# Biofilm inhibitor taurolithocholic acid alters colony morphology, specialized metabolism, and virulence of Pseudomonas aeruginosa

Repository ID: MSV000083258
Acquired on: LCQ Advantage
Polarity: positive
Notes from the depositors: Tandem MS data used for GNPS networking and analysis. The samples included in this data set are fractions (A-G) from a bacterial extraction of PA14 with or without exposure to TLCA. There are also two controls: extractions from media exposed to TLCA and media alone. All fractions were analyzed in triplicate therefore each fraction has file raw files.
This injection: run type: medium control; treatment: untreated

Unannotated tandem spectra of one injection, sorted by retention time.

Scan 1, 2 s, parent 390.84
148.88 = 1.00
278.61 = 0.78
166.66 = 0.45
260.55 = 0.16
259.73 = 0.08
112.62 = 0.06
258.75 = 0.03
149.57 = 0.01

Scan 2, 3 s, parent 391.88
278.63 = 1.00
148.87 = 0.77
260.31 = 0.56
166.67 = 0.30
112.50 = 0.06
259.00 = 0.04
256.59 = 0.01
389.99 = 0.01
279.57 = 0.01
276.70 = 0.01
255.35 = 0.01

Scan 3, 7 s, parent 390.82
148.86 = 1.00
278.68 = 0.74
166.68 = 0.53
260.35 = 0.25
277.96 = 0.04
259.39 = 0.03
112.52 = 0.03
257.64 = 0.02
165.56 = 0.01
147.97 = 0.01

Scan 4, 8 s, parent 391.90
278.63 = 1.00
148.87 = 0.85
260.42 = 0.60
166.67 = 0.26
259.69 = 0.08
112.48 = 0.05
149.89 = 0.04
279.58 = 0.04
167.71 = 0.01
390.04 = 0.01
258.41 = 0.01
277.46 = 0.01

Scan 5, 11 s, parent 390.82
148.85 = 1.00
278.64 = 0.77
166.64 = 0.47
260.40 = 0.30
112.55 = 0.04
259.48 = 0.03
277.34 = 0.01

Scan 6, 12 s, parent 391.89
278.63 = 1.00
148.86 = 0.65
260.35 = 0.63
166.70 = 0.27
112.51 = 0.05
149.83 = 0.02
279.70 = 0.02
258.98 = 0.01
167.81 = 0.01
257.65 = 0.01
261.40 = 0.01

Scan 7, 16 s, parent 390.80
148.90 = 1.00
278.64 = 0.72
166.63 = 0.47
260.32 = 0.21
277.73 = 0.04
112.55 = 0.04
259.19 = 0.02
258.10 = 0.01
111.08 = 0.01

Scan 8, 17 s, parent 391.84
278.60 = 1.00
148.88 = 0.74
260.42 = 0.46
166.68 = 0.24
259.53 = 0.10
112.58 = 0.05
258.51 = 0.02
111.88 = 0.02
257.65 = 0.01
390.10 = 0.01

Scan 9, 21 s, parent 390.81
148.86 = 1.00
278.63 = 0.83
166.64 = 0.46
260.30 = 0.20
112.62 = 0.04
259.34 = 0.03
120.79 = 0.01
111.96 = 0.01
149.47 = 0.01

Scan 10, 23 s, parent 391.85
278.64 = 1.00
148.89 = 0.66
260.35 = 0.55
166.62 = 0.28
259.41 = 0.05
112.62 = 0.04
277.72 = 0.03
279.66 = 0.02
111.65 = 0.02
149.80 = 0.02

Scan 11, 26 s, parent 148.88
148.82 = 1.00
104.32 = 0.02
102.67 = 0.02
120.74 = 0.02
129.51 = 0.02
106.93 = 0.01

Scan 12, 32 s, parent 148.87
148.82 = 1.00
130.57 = 0.15
106.61 = 0.05
86.60 = 0.04
121.04 = 0.02
116.70 = 0.02

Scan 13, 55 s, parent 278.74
204.47 = 1.00
166.66 = 0.45
148.92 = 0.18
192.79 = 0.18
148.31 = 0.10
260.56 = 0.10
199.50 = 0.09
242.63 = 0.07
219.97 = 0.06
278.82 = 0.06
177.72 = 0.05
120.71 = 0.03
196.77 = 0.03
203.83 = 0.02

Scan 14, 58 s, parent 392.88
279.68 = 1.00
148.85 = 0.94
278.71 = 0.70
149.92 = 0.51
261.49 = 0.49
260.58 = 0.41
166.67 = 0.28
167.74 = 0.12
280.70 = 0.12
112.89 = 0.09
259.97 = 0.07
259.21 = 0.07
258.26 = 0.04
113.73 = 0.04
168.65 = 0.03
262.67 = 0.03
124.53 = 0.03
112.04 = 0.02
256.84 = 0.02
277.44 = 0.01
154.56 = 0.01
257.63 = 0.01
237.93 = 0.01

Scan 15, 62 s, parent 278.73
166.60 = 1.00
148.84 = 0.89
278.94 = 0.87
250.68 = 0.86
260.35 = 0.78
204.65 = 0.76
204.03 = 0.49
260.96 = 0.26
202.62 = 0.19
222.49 = 0.16
201.51 = 0.08
200.74 = 0.07

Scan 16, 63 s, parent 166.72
166.85 = 1.00
148.82 = 0.44
104.82 = 0.19
94.84 = 0.06
120.60 = 0.05
149.70 = 0.05
138.57 = 0.04
78.79 = 0.03
122.73 = 0.03
124.82 = 0.03
147.73 = 0.02
107.02 = 0.02
80.67 = 0.02
96.57 = 0.01

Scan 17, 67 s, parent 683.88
428.73 = 1.00
358.43 = 0.19
354.75 = 0.11
683.74 = 0.09
298.03 = 0.07
340.91 = 0.05
418.45 = 0.04
488.78 = 0.03
342.23 = 0.03
370.73 = 0.02
268.89 = 0.02
238.32 = 0.02
298.85 = 0.01
311.76 = 0.01

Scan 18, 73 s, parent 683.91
428.75 = 1.00
358.35 = 0.19
683.81 = 0.16
354.59 = 0.10
444.63 = 0.04
268.77 = 0.03
357.46 = 0.03
284.50 = 0.02
298.68 = 0.02
238.39 = 0.02
340.68 = 0.01

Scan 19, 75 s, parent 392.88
279.68 = 1.00
148.85 = 0.70
278.67 = 0.49
149.89 = 0.41
260.60 = 0.36
166.72 = 0.36
261.49 = 0.33
167.66 = 0.19
259.77 = 0.10
280.70 = 0.08
112.66 = 0.05
168.60 = 0.03
150.85 = 0.03
113.74 = 0.02
262.42 = 0.02
257.79 = 0.02
391.04 = 0.02
254.36 = 0.02
111.97 = 0.01
348.97 = 0.01
170.70 = 0.01
152.08 = 0.01

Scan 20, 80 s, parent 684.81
428.75 = 1.00
429.75 = 0.31
358.40 = 0.15
359.43 = 0.13
354.86 = 0.12
444.60 = 0.07
355.74 = 0.06
684.85 = 0.04
298.51 = 0.04
342.88 = 0.04
294.85 = 0.03
683.06 = 0.02
650.71 = 0.02
371.27 = 0.02
226.19 = 0.01
340.94 = 0.01
667.52 = 0.01

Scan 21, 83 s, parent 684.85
428.73 = 1.00
429.79 = 0.38
358.38 = 0.17
354.86 = 0.11
359.48 = 0.11
355.82 = 0.08
684.59 = 0.06
444.94 = 0.05
357.74 = 0.05
682.99 = 0.04
666.57 = 0.04
445.92 = 0.02
284.52 = 0.02
298.39 = 0.02
282.67 = 0.02
427.93 = 0.02
354.13 = 0.02
372.24 = 0.01
294.69 = 0.01
224.75 = 0.01

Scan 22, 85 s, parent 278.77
204.46 = 1.00
278.80 = 0.36
166.70 = 0.33
148.84 = 0.21
205.24 = 0.07
203.47 = 0.06
260.87 = 0.06
259.91 = 0.04
151.96 = 0.04
236.83 = 0.04
230.91 = 0.04
219.85 = 0.04
140.54 = 0.03
182.08 = 0.02
144.78 = 0.02
180.77 = 0.02
228.57 = 0.01
169.01 = 0.01
201.37 = 0.01

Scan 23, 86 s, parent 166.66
166.81 = 1.00
148.77 = 0.76
138.73 = 0.08
120.75 = 0.06
137.54 = 0.05
106.54 = 0.04
149.63 = 0.03
124.92 = 0.03
104.65 = 0.02
83.67 = 0.02
108.94 = 0.02
96.52 = 0.02
92.78 = 0.01
113.87 = 0.01

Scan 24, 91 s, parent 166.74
148.80 = 1.00
166.83 = 0.89
138.81 = 0.08
104.79 = 0.07
108.76 = 0.05
124.65 = 0.04
106.66 = 0.04
149.66 = 0.04
164.75 = 0.03
137.41 = 0.03
96.70 = 0.03
113.69 = 0.02
134.84 = 0.02
83.43 = 0.01

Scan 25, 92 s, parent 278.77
204.48 = 1.00
148.82 = 0.47
166.63 = 0.40
278.83 = 0.39
260.63 = 0.21
259.35 = 0.14
233.90 = 0.09
231.89 = 0.08
202.82 = 0.06
108.94 = 0.06
249.78 = 0.05
135.93 = 0.05
250.83 = 0.05
246.85 = 0.04
203.71 = 0.04
183.19 = 0.04
242.73 = 0.03
209.51 = 0.02

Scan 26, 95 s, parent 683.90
428.72 = 1.00
358.35 = 0.23
683.80 = 0.15
354.85 = 0.14
446.53 = 0.06
220.83 = 0.05
324.99 = 0.05
340.82 = 0.05
222.77 = 0.04
342.39 = 0.03
266.96 = 0.03
445.21 = 0.02
650.44 = 0.02
444.25 = 0.02
371.68 = 0.01

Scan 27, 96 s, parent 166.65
166.85 = 1.00
148.77 = 0.81
104.81 = 0.12
138.78 = 0.08
149.45 = 0.08
124.51 = 0.06
147.86 = 0.05
92.81 = 0.02
120.91 = 0.02
106.59 = 0.02
96.77 = 0.02
132.46 = 0.01
94.79 = 0.01

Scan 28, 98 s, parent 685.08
429.76 = 1.00
428.76 = 0.71
684.77 = 0.38
359.42 = 0.32
358.49 = 0.16
355.82 = 0.10
445.84 = 0.07
354.77 = 0.07
357.38 = 0.05
284.53 = 0.05
444.58 = 0.04
298.52 = 0.04
285.72 = 0.03
651.72 = 0.03
324.97 = 0.02
683.18 = 0.02
238.55 = 0.02
295.82 = 0.02
414.88 = 0.02
340.76 = 0.01
299.78 = 0.01

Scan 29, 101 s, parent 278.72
204.52 = 1.00
166.55 = 0.51
278.83 = 0.49
260.78 = 0.34
148.81 = 0.31
222.83 = 0.09
163.97 = 0.06
242.98 = 0.06
100.75 = 0.05
239.38 = 0.05
202.12 = 0.05
220.55 = 0.05
162.81 = 0.03
241.97 = 0.03
262.02 = 0.03
191.66 = 0.03
194.91 = 0.03
139.99 = 0.03
231.57 = 0.02
167.47 = 0.02
122.61 = 0.02
215.17 = 0.01

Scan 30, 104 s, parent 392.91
279.68 = 1.00
148.82 = 0.63
261.35 = 0.53
278.75 = 0.52
260.26 = 0.41
149.86 = 0.34
166.68 = 0.21
167.59 = 0.15
150.80 = 0.12
278.13 = 0.10
280.62 = 0.09
112.51 = 0.08
113.50 = 0.05
168.77 = 0.04
262.65 = 0.04
259.25 = 0.04
257.18 = 0.03
250.83 = 0.01
256.44 = 0.01

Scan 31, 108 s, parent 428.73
358.54 = 1.00
428.90 = 0.24
357.62 = 0.19
340.89 = 0.08
228.90 = 0.06
328.61 = 0.06
332.92 = 0.06
162.65 = 0.03
239.07 = 0.02
259.60 = 0.02
304.84 = 0.01

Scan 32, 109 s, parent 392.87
279.71 = 1.00
148.85 = 0.82
278.76 = 0.60
261.38 = 0.54
149.87 = 0.52
166.71 = 0.32
260.35 = 0.29
112.68 = 0.13
167.73 = 0.11
280.64 = 0.08
150.90 = 0.05
262.68 = 0.05
277.75 = 0.05
259.36 = 0.04
168.74 = 0.03
113.67 = 0.03
258.45 = 0.03
257.47 = 0.02
306.57 = 0.01
218.35 = 0.01

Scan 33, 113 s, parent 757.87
298.41 = 1.00
502.68 = 0.98
428.75 = 0.58
358.46 = 0.50
280.74 = 0.21
414.79 = 0.17
282.45 = 0.11
266.70 = 0.09
296.37 = 0.07
354.78 = 0.06
518.76 = 0.06
284.52 = 0.06
757.54 = 0.05
342.09 = 0.04
357.63 = 0.04
297.39 = 0.04
344.39 = 0.03
238.45 = 0.03
312.71 = 0.03
268.90 = 0.02
501.68 = 0.02
340.69 = 0.02
317.80 = 0.02
324.91 = 0.02
430.51 = 0.02

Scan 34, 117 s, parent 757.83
502.72 = 1.00
298.41 = 0.93
428.72 = 0.57
358.37 = 0.25
280.93 = 0.15
266.61 = 0.11
344.55 = 0.08
354.67 = 0.08
282.53 = 0.08
414.70 = 0.07
264.74 = 0.06
268.77 = 0.06
444.92 = 0.04
297.58 = 0.04
432.49 = 0.04
757.53 = 0.04
740.30 = 0.04
300.24 = 0.04
284.56 = 0.03
296.68 = 0.03
326.98 = 0.02
518.48 = 0.02
501.61 = 0.02
341.93 = 0.02
446.69 = 0.02
220.84 = 0.01
368.57 = 0.01
385.53 = 0.01

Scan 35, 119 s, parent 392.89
279.68 = 1.00
148.89 = 0.73
261.46 = 0.57
278.68 = 0.50
260.45 = 0.46
149.90 = 0.41
166.68 = 0.36
167.77 = 0.15
280.75 = 0.10
112.53 = 0.09
150.83 = 0.07
168.74 = 0.06
259.23 = 0.05
113.61 = 0.04
257.11 = 0.02
111.83 = 0.02
165.70 = 0.01
134.97 = 0.01
277.87 = 0.01
262.40 = 0.01
375.29 = 0.01

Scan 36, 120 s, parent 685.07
429.82 = 1.00
428.74 = 0.93
684.88 = 0.29
358.42 = 0.22
359.34 = 0.17
355.77 = 0.10
354.72 = 0.08
285.68 = 0.05
299.47 = 0.04
340.70 = 0.04
666.46 = 0.04
444.84 = 0.03
298.51 = 0.03
446.49 = 0.03
266.71 = 0.03
294.20 = 0.03
238.41 = 0.02
369.76 = 0.02
667.55 = 0.02
669.68 = 0.01
325.88 = 0.01

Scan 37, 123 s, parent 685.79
429.79 = 1.00
428.77 = 0.62
430.76 = 0.42
360.41 = 0.19
684.19 = 0.17
358.46 = 0.13
685.88 = 0.08
359.33 = 0.08
355.58 = 0.07
372.46 = 0.07
357.82 = 0.07
356.75 = 0.06
354.80 = 0.06
285.21 = 0.06
667.94 = 0.05
444.91 = 0.04
651.76 = 0.03
269.89 = 0.03
444.27 = 0.02

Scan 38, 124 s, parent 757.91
298.44 = 1.00
502.72 = 0.93
428.77 = 0.42
358.33 = 0.18
282.36 = 0.11
266.69 = 0.11
297.50 = 0.09
414.88 = 0.08
324.95 = 0.07
280.92 = 0.06
562.12 = 0.05
354.63 = 0.04
294.50 = 0.04
758.18 = 0.04
342.13 = 0.04
501.89 = 0.04
238.43 = 0.04
344.50 = 0.04
340.56 = 0.03
444.46 = 0.03
442.05 = 0.03
284.54 = 0.03
357.20 = 0.02
660.30 = 0.02
645.01 = 0.02
311.88 = 0.01
389.45 = 0.01
292.13 = 0.01

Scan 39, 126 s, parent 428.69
428.99 = 1.00
358.33 = 0.63
410.75 = 0.17
221.59 = 0.14
369.74 = 0.07
331.89 = 0.06
336.78 = 0.05
402.81 = 0.04
243.75 = 0.04
212.70 = 0.04
357.43 = 0.03
228.80 = 0.03
390.48 = 0.03
334.55 = 0.02

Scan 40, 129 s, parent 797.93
615.19 = 1.00
574.75 = 0.28
778.89 = 0.26
635.08 = 0.24
375.20 = 0.21
719.49 = 0.18
586.04 = 0.15
747.82 = 0.13

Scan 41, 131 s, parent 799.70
782.04 = 1.00
651.17 = 0.55
687.56 = 0.52
767.40 = 0.49
572.09 = 0.43
790.06 = 0.42
748.48 = 0.33
768.33 = 0.31
370.74 = 0.30
586.76 = 0.28
427.09 = 0.27
780.93 = 0.23
725.04 = 0.14
609.01 = 0.12

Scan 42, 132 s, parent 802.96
802.98 = 1.00
784.56 = 0.53
735.93 = 0.52
666.30 = 0.39
616.90 = 0.34
767.81 = 0.33
788.11 = 0.32
368.90 = 0.31
736.68 = 0.22
687.12 = 0.21
520.21 = 0.18
690.07 = 0.18
611.76 = 0.18
780.62 = 0.15
375.87 = 0.13
668.89 = 0.13
513.79 = 0.13
284.07 = 0.12
473.98 = 0.10
737.39 = 0.09
612.59 = 0.09
746.22 = 0.08
741.43 = 0.08
522.67 = 0.07
428.71 = 0.07
728.16 = 0.06
670.43 = 0.05
664.95 = 0.05

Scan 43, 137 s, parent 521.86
522.21 = 1.00
409.50 = 0.36
298.73 = 0.31
504.84 = 0.31
390.86 = 0.30
389.84 = 0.21
326.63 = 0.20
297.63 = 0.18
489.76 = 0.17
300.32 = 0.15
415.43 = 0.13
275.80 = 0.12
446.72 = 0.10
167.86 = 0.09
283.55 = 0.09
299.42 = 0.07
186.90 = 0.06
284.55 = 0.05
395.70 = 0.05
477.66 = 0.05
448.67 = 0.04
174.65 = 0.03

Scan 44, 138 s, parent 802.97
439.74 = 1.00
757.04 = 0.97
504.58 = 0.52
633.66 = 0.32
456.85 = 0.23
570.97 = 0.22
712.77 = 0.16

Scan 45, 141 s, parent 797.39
797.32 = 1.00
666.04 = 0.36
633.25 = 0.24
595.98 = 0.23
591.29 = 0.21
291.78 = 0.16
689.21 = 0.16
607.64 = 0.15
616.88 = 0.05

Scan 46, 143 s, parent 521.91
502.99 = 1.00
395.74 = 0.64
462.13 = 0.63
390.76 = 0.53
432.74 = 0.47
522.07 = 0.42
459.00 = 0.39
409.78 = 0.27
476.81 = 0.24
242.99 = 0.22
422.78 = 0.21
318.74 = 0.19
488.81 = 0.10
371.41 = 0.09
414.18 = 0.08

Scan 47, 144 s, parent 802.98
803.21 = 1.00
784.94 = 0.46
487.96 = 0.40
686.97 = 0.35
681.00 = 0.21
516.87 = 0.14
514.76 = 0.10
413.24 = 0.08

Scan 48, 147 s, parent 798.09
776.70 = 1.00
798.20 = 0.54
656.19 = 0.37
456.17 = 0.27
454.97 = 0.25
668.24 = 0.24
788.75 = 0.23
779.47 = 0.23
635.98 = 0.20

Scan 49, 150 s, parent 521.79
521.97 = 1.00
434.04 = 0.58
505.51 = 0.32
503.29 = 0.31
300.76 = 0.30
186.62 = 0.29
432.64 = 0.24
346.00 = 0.23
357.10 = 0.23
459.45 = 0.20
282.00 = 0.19
298.09 = 0.15
513.10 = 0.09
395.58 = 0.05
307.86 = 0.04

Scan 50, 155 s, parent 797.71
544.04 = 1.00
765.04 = 0.26
681.73 = 0.24
416.94 = 0.06
471.72 = 0.02

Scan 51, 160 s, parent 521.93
522.13 = 1.00
503.81 = 0.24
465.73 = 0.20
265.93 = 0.18
395.84 = 0.18
409.90 = 0.17
314.28 = 0.17
395.14 = 0.14
301.16 = 0.12
273.84 = 0.11
405.85 = 0.10
456.84 = 0.10
